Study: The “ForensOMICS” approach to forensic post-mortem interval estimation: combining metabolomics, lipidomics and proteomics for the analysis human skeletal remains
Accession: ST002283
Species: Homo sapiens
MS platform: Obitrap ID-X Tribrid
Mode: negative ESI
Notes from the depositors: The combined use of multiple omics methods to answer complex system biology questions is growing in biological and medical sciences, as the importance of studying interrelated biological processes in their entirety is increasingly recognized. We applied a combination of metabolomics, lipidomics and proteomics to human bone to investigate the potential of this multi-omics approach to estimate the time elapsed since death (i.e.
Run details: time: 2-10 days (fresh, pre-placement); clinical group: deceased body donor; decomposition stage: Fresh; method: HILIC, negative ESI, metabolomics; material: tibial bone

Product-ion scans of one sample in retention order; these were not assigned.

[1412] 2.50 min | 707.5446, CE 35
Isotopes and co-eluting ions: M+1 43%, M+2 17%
Tall (> 30 %):
303.2336
Short (≤ 10 %):
661.4685 259.2434 213.2099 588.9631 618.2697 90.8721

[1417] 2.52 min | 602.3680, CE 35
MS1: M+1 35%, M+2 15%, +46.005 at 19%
Tall (> 30 %):
303.2313
Short (≤ 10 %):
259.2419 104.9495 119.1579 506.0245 409.8947 104.9449 162.2107 275.1609 384.1666 78.0359

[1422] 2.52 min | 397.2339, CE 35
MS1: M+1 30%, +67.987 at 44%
Tall (> 30 %):
329.2471 351.0822 397.2332 333.0718
Medium (10–30 %):
260.8720 184.0426 315.0617 379.3206 228.0141 225.9981 328.8598
Short (≤ 10 %):
285.2577 145.9197 244.0082 167.8319 349.0374 94.8795 108.8752

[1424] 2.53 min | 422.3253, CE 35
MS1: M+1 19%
Tall (> 30 %):
244.0090 376.1058
Medium (10–30 %):
225.9990 354.1423 262.0196 138.9516 130.9978 152.1755
Short (≤ 10 %):
147.0345 315.7026 136.9477

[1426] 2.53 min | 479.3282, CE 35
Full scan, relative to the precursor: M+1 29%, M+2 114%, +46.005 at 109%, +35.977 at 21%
Tall (> 30 %):
479.3279
Medium (10–30 %):
282.2504 78.9584
Short (≤ 10 %):
87.0080 281.2470 196.0378 285.1227 341.6621 467.9207 212.9378 178.0609 311.0655 435.3444 458.4224 164.8027 372.4507 426.3128 439.8704

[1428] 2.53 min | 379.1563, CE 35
Tall (> 30 %):
379.1565 116.9278 174.9551
Medium (10–30 %):
99.9252 146.9603 100.9330
Short (≤ 10 %):
84.9381 242.9423 115.9201 361.1460 317.1570 335.1682 375.1262 148.9755 220.2099 287.0769 248.2597

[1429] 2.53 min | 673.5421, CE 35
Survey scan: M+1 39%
Tall (> 30 %):
269.2837 267.2681
Medium (10–30 %):
341.3048 313.2732
Short (≤ 10 %):
279.2307 162.0870 429.6725 505.5405 408.4674 234.2938

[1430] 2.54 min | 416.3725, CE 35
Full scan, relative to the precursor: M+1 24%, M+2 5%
Tall (> 30 %):
84.0086 226.7452 291.0298 393.8092 308.8300 357.9308

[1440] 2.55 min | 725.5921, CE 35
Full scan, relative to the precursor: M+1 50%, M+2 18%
Tall (> 30 %):
279.2336
Short (≤ 10 %):
105.0113 233.2238 233.2422 117.1219 337.1701 153.1944

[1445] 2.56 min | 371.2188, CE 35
Tall (> 30 %):
303.2312 63.0054 325.2734 123.1567 119.1075 318.0250 279.9933

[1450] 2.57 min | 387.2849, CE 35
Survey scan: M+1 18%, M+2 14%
Tall (> 30 %):
267.2684 269.2838 341.3037
Medium (10–30 %):
112.9852 354.7896 349.6885 207.1272 258.0096 114.9894

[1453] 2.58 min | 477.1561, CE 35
Tall (> 30 %):
477.1560 409.1890
Medium (10–30 %):
223.8668 174.9554
Short (≤ 10 %):
337.2712 279.2321 163.8544 160.9760 361.1682 88.0061 300.9676 415.3476 96.0700 401.0356 167.8712

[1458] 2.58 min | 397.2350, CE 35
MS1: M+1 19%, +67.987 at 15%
Tall (> 30 %):
351.0822 333.0719 329.2471 260.8720 397.2334
Medium (10–30 %):
184.0426 315.0612 225.9985 228.0143 379.3208 328.8594
Short (≤ 10 %):
244.0087 89.0046 371.2456 118.9416 166.0327 116.9996 65.0097 238.1161 96.9650

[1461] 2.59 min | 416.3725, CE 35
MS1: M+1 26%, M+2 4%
Tall (> 30 %):
84.0086 207.8876 406.4319 218.0868

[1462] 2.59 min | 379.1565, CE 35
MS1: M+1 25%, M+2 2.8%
Tall (> 30 %):
379.1562 116.9277
Medium (10–30 %):
99.9251 174.9550 100.9329
Short (≤ 10 %):
115.9199 84.9380 361.1460 146.9602 317.1564 335.1656 242.9417 375.1257 343.1343 367.1560 105.0263 228.0546 127.9561 356.9188 218.8022 79.9203 100.9852 77.8818 110.1067

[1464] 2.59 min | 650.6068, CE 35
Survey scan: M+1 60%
Tall (> 30 %):
279.2316
Short (≤ 10 %):
604.4337 582.4552 485.8074 647.3069 249.2010 107.0110

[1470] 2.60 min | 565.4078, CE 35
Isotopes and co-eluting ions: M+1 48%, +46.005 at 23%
Tall (> 30 %):
281.2473 506.3239
Medium (10–30 %):
520.2344 282.2507
Short (≤ 10 %):
391.6673 469.3810 468.9609 303.6857 314.9901 358.4099 559.2141 550.3870 105.0428

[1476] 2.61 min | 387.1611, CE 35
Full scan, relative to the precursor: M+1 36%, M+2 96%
Tall (> 30 %):
383.4590 80.9877 274.1845 362.2579 356.4277 217.1198 179.8480 311.0938

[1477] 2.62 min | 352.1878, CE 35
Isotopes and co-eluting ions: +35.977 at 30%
Tall (> 30 %):
314.7622 126.9877 266.9510 71.0907 67.0899 73.0302

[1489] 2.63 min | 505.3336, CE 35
Tall (> 30 %):
437.2850 173.4098 505.3325 147.3087
Medium (10–30 %):
147.3186 173.4004 147.3001 147.3283 147.2911 200.5964 147.3374
Short (≤ 10 %):
223.6941 116.6205 104.3498 168.9656

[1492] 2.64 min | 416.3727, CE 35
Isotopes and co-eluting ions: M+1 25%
Tall (> 30 %):
370.2950 84.0085
Medium (10–30 %):
322.2744 99.0950 69.0980

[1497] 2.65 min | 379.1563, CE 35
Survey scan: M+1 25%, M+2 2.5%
Tall (> 30 %):
379.1564 174.9550 116.9277
Medium (10–30 %):
99.9251 146.9603 100.9329
Short (≤ 10 %):
242.9422 115.9201 335.1661 84.9381 77.9619 361.1457 333.2624 105.0390 157.1278 210.8022 101.8595 200.9839 94.9366

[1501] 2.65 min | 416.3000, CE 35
Tall (> 30 %):
370.2948 84.0085
Medium (10–30 %):
189.0821 405.6685

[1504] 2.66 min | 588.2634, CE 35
Tall (> 30 %):
588.2635 421.7295
Medium (10–30 %):
297.9503 86.8683 527.2966 138.1496 164.0939 88.8896 89.9556 82.1126

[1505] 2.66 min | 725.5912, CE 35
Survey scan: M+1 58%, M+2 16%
Tall (> 30 %):
279.2336
Medium (10–30 %):
247.1859 332.3811 275.1073 398.9430 240.9325
Short (≤ 10 %):
83.9484

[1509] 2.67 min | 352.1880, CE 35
Tall (> 30 %):
306.2505
Medium (10–30 %):
284.0255 302.2610 125.1095 166.8368 133.9649

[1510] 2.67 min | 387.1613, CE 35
Tall (> 30 %):
214.1192 161.0489 244.2264 268.3305 90.8628 111.8611

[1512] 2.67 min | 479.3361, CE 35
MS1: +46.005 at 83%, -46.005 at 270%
Tall (> 30 %):
433.3310 415.3206 283.8565 197.7868
Medium (10–30 %):
168.8643

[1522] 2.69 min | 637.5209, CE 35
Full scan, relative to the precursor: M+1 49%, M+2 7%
Tall (> 30 %):
305.2471
Short (≤ 10 %):
112.9850 581.6945 155.8727 557.8381 261.1647 92.9277

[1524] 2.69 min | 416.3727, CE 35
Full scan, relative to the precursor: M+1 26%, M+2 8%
Tall (> 30 %):
84.0085 370.2951
Medium (10–30 %):
84.8936 229.7497 263.8666 68.0104 199.9344 206.0768 158.9328 261.8028

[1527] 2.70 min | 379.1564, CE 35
Tall (> 30 %):
174.9552 146.9604
Medium (10–30 %):
379.1569 242.9423 116.9277
Short (≤ 10 %):
99.9254 191.0227 76.9729 219.9609 234.2251

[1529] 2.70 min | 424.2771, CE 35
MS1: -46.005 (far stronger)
Tall (> 30 %):
359.8368 211.1936 313.8798 213.2508

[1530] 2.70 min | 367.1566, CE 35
Tall (> 30 %):
367.1568 116.9278
Medium (10–30 %):
198.0488
Short (≤ 10 %):
86.0957 166.9337 187.8454 147.0685

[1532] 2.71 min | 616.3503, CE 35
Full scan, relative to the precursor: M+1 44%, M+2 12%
Tall (> 30 %):
481.2979 571.3474
Medium (10–30 %):
376.2393 480.2956 463.2876
Short (≤ 10 %):
126.0081 295.0894 278.7421 219.7456 90.0069 81.9446 341.7712

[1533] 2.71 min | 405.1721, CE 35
Tall (> 30 %):
331.2661 405.1721
Medium (10–30 %):
99.9253 116.9279 359.2609
Short (≤ 10 %):
313.2549 104.9462 284.9631

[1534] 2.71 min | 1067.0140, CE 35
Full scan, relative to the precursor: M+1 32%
Tall (> 30 %):
603.0101 706.7817 573.9767 620.5880 481.0594 430.7333 934.3776 459.8847 476.3418 612.8344 130.9638 148.0508 110.1270

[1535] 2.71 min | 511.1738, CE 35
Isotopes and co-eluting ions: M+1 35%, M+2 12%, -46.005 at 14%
Tall (> 30 %):
333.0717 465.1685
Medium (10–30 %):
102.9563 315.0607 112.9847 238.9306 438.2913 228.0132
Short (≤ 10 %):
317.1653 445.3102 99.9173 111.8632

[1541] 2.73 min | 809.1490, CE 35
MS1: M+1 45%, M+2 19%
Tall (> 30 %):
299.0247 165.0400 647.8835 225.0068 665.4474 313.3367 270.8183 301.7596 515.3477 415.0385 351.6835 210.0728 116.1318 126.8854 89.0990

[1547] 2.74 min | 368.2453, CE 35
Tall (> 30 %):
324.0915 296.0968 224.0761 199.0446
Medium (10–30 %):
268.0657 156.9977 183.0494
Short (≤ 10 %):
123.8622 116.0878 209.7645 98.8979 156.8206 292.0161 291.0619

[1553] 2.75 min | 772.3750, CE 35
Tall (> 30 %):
594.3810 462.2827 158.9742 100.9330 726.4843
Medium (10–30 %):
112.9849 262.2648 175.8398 167.0380 219.1275 159.1249 115.9200 116.1315 101.0235

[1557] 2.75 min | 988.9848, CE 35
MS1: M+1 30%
Tall (> 30 %):
988.9800 527.6941 238.9934 433.4527 185.2276 104.9922 191.7961 136.9213 123.0371 125.0668

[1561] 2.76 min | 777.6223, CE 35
Tall (> 30 %):
331.2624
Short (≤ 10 %):
496.7056 499.3679 735.2662 267.8082 717.5131 257.8133 729.1796 104.9068 217.1017 339.8593 201.2193 197.1384 114.1387

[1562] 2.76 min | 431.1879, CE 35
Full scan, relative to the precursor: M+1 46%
Tall (> 30 %):
431.1880 116.9277
Medium (10–30 %):
99.9252 413.1772 285.8262 69.8809 276.9537 202.8742 172.0046 315.0141

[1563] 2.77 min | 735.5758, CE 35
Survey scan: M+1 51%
Tall (> 30 %):
331.2626
Short (≤ 10 %):
641.7543 238.8970 408.3257 576.4348 245.8985 177.0765 218.8698 193.9809 232.1119

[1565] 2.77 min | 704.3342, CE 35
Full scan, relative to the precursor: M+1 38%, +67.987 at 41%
Tall (> 30 %):
112.9858
Medium (10–30 %):
307.3750 640.0681 137.0780 317.1492 380.7670 661.9671 211.8313 117.9980 297.0552

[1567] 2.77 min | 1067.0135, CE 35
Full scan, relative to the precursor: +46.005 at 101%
Tall (> 30 %):
392.1271 804.3371 912.4423 417.9505 393.3795 115.8442 105.9080

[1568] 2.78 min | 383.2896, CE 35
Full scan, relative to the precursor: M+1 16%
Tall (> 30 %):
337.2847 216.9649 177.0883 197.2045

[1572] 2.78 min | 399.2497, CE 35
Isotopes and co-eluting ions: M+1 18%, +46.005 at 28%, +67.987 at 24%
Tall (> 30 %):
331.2627 399.2502
Medium (10–30 %):
205.8934 160.8921 165.9456 295.8282 91.0673 89.0645

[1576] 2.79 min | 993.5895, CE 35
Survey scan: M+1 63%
Tall (> 30 %):
395.2421
Medium (10–30 %):
449.2543 277.1792
Short (≤ 10 %):
221.1540 641.5524 553.1721 662.1120 292.2952 508.9182 576.8666 133.9656 511.2074 207.8345 184.9740 148.8420 104.9347 157.9303 148.0114 115.8604

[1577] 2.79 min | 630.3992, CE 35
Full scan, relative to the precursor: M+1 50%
Tall (> 30 %):
331.2626
Short (≤ 10 %):
584.3664 287.2728 163.0174 245.1698 184.0711 571.8988 296.2652 223.2549

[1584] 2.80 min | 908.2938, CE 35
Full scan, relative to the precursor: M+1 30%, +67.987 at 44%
Tall (> 30 %):
112.9848 248.9594 816.6760 596.8154 569.4235 525.3986 294.6749 255.1889
Medium (10–30 %):
197.0212 104.9773 132.9796 96.0775
